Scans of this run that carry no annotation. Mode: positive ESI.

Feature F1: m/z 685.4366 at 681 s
685.436 1000; 165.119 52; 181.081 52; 683.362 49; 627.265 46; 251.123 43; 379.175 39; 239.093 37; 289.132 36; 285.103 35; 311.286 34; 472.298 30; 607.325 30; 299.262 30

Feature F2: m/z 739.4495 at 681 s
198.974 1000; 739.446 603; 605.510 426; 551.499 188; 523.467 134; 606.516 127; 198.949 97; 216.987 96; 483.216 96; 475.242 85; 524.485 71; 736.500 61; 123.040 46; 313.272 44

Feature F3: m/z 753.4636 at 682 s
198.974 1000; 753.469 519; 216.985 73; 537.487 73; 497.227 64; 176.993 52; 475.239 45; 511.248 35; 489.261 34; 461.235 31; 199.979 30; 301.213 30; 198.933 28; 424.201 27

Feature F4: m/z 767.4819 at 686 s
198.974 1000; 767.483 536; 216.985 112; 551.509 81; 199.977 44; 287.201 39; 109.104 35; 693.447 28; 497.223 27; 476.239 27; 475.241 25; 489.253 23; 176.995 22; 287.085 21

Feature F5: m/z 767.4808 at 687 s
198.975 1000; 767.482 690; 216.983 141; 551.498 70; 199.981 43; 176.994 42; 475.240 42; 497.226 37; 315.227 28; 287.197 27; 552.497 27; 423.184 23; 200.981 23; 511.231 23

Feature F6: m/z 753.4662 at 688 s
709.377 1000; 711.378 928; 710.383 723; 712.380 376; 198.974 293; 753.465 251; 713.381 87; 693.341 43; 695.348 42; 216.981 39; 694.354 27; 537.475 22; 709.243 22; 751.406 22

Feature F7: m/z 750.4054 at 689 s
709.378 1000; 711.378 514; 710.382 449; 712.381 149; 195.002 34; 198.974 31; 693.351 24; 713.384 21; 750.414 17; 694.351 15; 695.346 15; 653.313 10

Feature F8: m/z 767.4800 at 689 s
198.975 1000; 767.482 702; 216.985 201; 551.497 84; 497.225 65; 437.199 54; 552.501 43; 315.230 41; 503.261 32; 451.205 31; 475.220 28; 489.256 27; 200.977 27; 300.253 21

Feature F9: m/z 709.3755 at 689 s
709.377 1000; 607.402 227; 495.254 190; 495.276 177; 551.324 151; 707.444 125; 439.206 123; 693.334 107; 537.490 94; 207.098 80; 95.080 76; 401.203 73; 109.105 68; 663.459 66

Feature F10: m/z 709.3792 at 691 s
709.376 1000; 551.332 141; 495.271 134; 693.348 90; 551.259 88; 607.371 77; 663.455 74; 664.443 73; 97.108 70; 381.189 68; 465.238 62; 273.153 54; 537.491 51; 523.479 50

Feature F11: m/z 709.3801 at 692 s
709.383 1000; 607.391 160; 551.323 139; 693.347 130; 495.264 120; 663.453 109; 552.327 86; 263.128 69; 537.490 69; 335.176 62; 707.155 60; 293.132 57; 664.443 54; 191.183 54

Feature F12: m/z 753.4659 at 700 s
711.382 1000; 709.381 904; 710.386 784; 198.974 625; 753.465 458; 712.383 372; 713.386 99; 216.983 85; 475.242 66; 693.347 65; 176.991 53; 301.215 37; 695.342 37; 437.202 33

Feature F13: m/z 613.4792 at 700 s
613.477 1000; 282.276 104; 310.311 50; 123.045 31; 327.334 25; 137.102 25; 309.325 25; 362.194 19; 310.266 18; 361.186 18; 283.285 18; 277.131 15; 261.034 14; 343.175 14

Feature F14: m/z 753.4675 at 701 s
198.974 1000; 709.386 857; 711.382 737; 710.385 469; 753.469 438; 712.382 273; 216.985 158; 497.234 87; 199.977 67; 713.381 55; 695.347 43; 176.996 42; 537.491 42; 710.268 42

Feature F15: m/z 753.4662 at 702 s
198.974 1000; 753.465 534; 710.384 427; 709.383 422; 711.383 389; 712.387 220; 216.985 100; 497.226 90; 537.484 56; 713.388 46; 423.189 39; 538.483 39; 301.210 35; 195.005 34

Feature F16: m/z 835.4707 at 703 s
767.477 1000; 198.974 647; 768.479 337; 769.480 141; 199.978 106; 123.047 66; 221.115 59; 753.468 57; 216.989 48; 424.208 46; 768.371 44; 438.156 40; 560.403 39; 316.075 38

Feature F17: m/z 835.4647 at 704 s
767.477 1000; 198.974 568; 768.483 422; 216.986 97; 769.486 85; 237.111 61; 423.193 54; 198.936 48; 773.101 44; 134.977 42; 301.288 41; 263.004 41; 538.156 38; 749.453 38

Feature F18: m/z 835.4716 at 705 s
767.490 1000; 198.974 733; 768.489 557; 216.982 129; 769.479 124; 221.157 52; 497.220 48; 181.079 45; 537.178 44; 226.225 42; 265.137 41; 258.073 39; 315.228 38; 251.162 37

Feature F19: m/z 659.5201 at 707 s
659.525 1000; 573.410 200; 574.413 127; 631.491 123; 537.481 116; 538.493 77; 209.072 60; 161.023 52; 559.463 51; 433.256 50; 179.115 50; 539.083 48; 574.286 48; 221.111 47

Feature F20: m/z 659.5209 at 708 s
659.523 1000; 573.402 355; 559.467 195; 181.082 143; 574.400 117; 301.174 109; 495.257 105; 537.481 99; 195.100 84; 345.231 80; 225.215 79; 261.176 77; 538.507 77; 613.481 75

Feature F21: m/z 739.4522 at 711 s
198.975 1000; 739.455 431; 551.500 166; 216.987 122; 461.227 81; 523.474 75; 199.973 70; 475.247 56; 176.995 51; 552.497 51; 195.007 36; 737.492 33; 483.210 32; 423.179 27

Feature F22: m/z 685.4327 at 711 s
685.435 1000; 619.518 197; 226.960 70; 383.005 66; 225.046 63; 457.176 63; 191.033 55; 237.090 55; 188.026 53; 213.006 53; 235.122 52; 647.446 51; 172.977 49; 164.083 48

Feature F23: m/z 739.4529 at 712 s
198.974 1000; 739.455 445; 216.984 167; 551.498 120; 483.205 67; 523.473 62; 199.975 52; 461.229 46; 195.001 46; 475.244 41; 217.989 38; 497.227 38; 552.504 38; 299.267 36

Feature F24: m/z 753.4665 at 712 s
198.974 1000; 753.473 550; 216.984 156; 710.386 150; 711.382 139; 709.385 137; 537.490 117; 176.997 82; 497.221 51; 423.191 50; 301.201 50; 199.980 41; 489.255 40; 538.481 39

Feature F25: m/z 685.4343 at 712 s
685.437 1000; 619.537 278; 620.508 108; 137.061 89; 343.082 66; 382.151 64; 203.031 60; 683.174 59; 614.215 58; 181.077 57; 111.041 54; 209.080 54; 368.287 53; 285.010 51

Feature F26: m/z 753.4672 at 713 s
198.974 1000; 753.468 623; 709.381 264; 216.985 212; 710.379 176; 711.379 165; 176.994 98; 537.491 88; 712.378 74; 619.533 64; 497.220 63; 195.005 61; 437.204 58; 511.238 56

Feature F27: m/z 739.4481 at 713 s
198.974 1000; 739.452 508; 216.982 179; 551.497 126; 483.212 97; 461.224 76; 409.164 54; 523.470 51; 552.495 50; 287.195 40; 109.102 37; 462.230 31; 313.275 31; 443.252 30

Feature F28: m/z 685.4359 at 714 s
685.433 1000; 619.523 299; 351.175 75; 256.267 73; 293.131 70; 405.182 68; 409.168 68; 189.051 61; 310.173 58; 627.253 56; 158.972 52; 683.429 52; 151.076 51; 254.187 51

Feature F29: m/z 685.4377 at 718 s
685.437 1000; 619.525 436; 620.530 128; 209.081 74; 149.098 68; 683.641 56; 435.190 55; 401.258 54; 418.300 53; 619.452 53; 315.191 52; 120.959 51; 264.083 51; 287.196 50

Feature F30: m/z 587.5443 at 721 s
587.547 1000; 284.292 474; 311.297 154; 300.289 83; 312.317 75; 221.077 73; 519.319 71; 500.392 65; 134.985 64; 161.093 61; 397.964 59; 531.392 59; 218.005 58; 249.114 57

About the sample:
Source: Bacillus subtilis
MS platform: maXis
Run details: strain: EA-CB0015; genotype: morphotype S
Dataset: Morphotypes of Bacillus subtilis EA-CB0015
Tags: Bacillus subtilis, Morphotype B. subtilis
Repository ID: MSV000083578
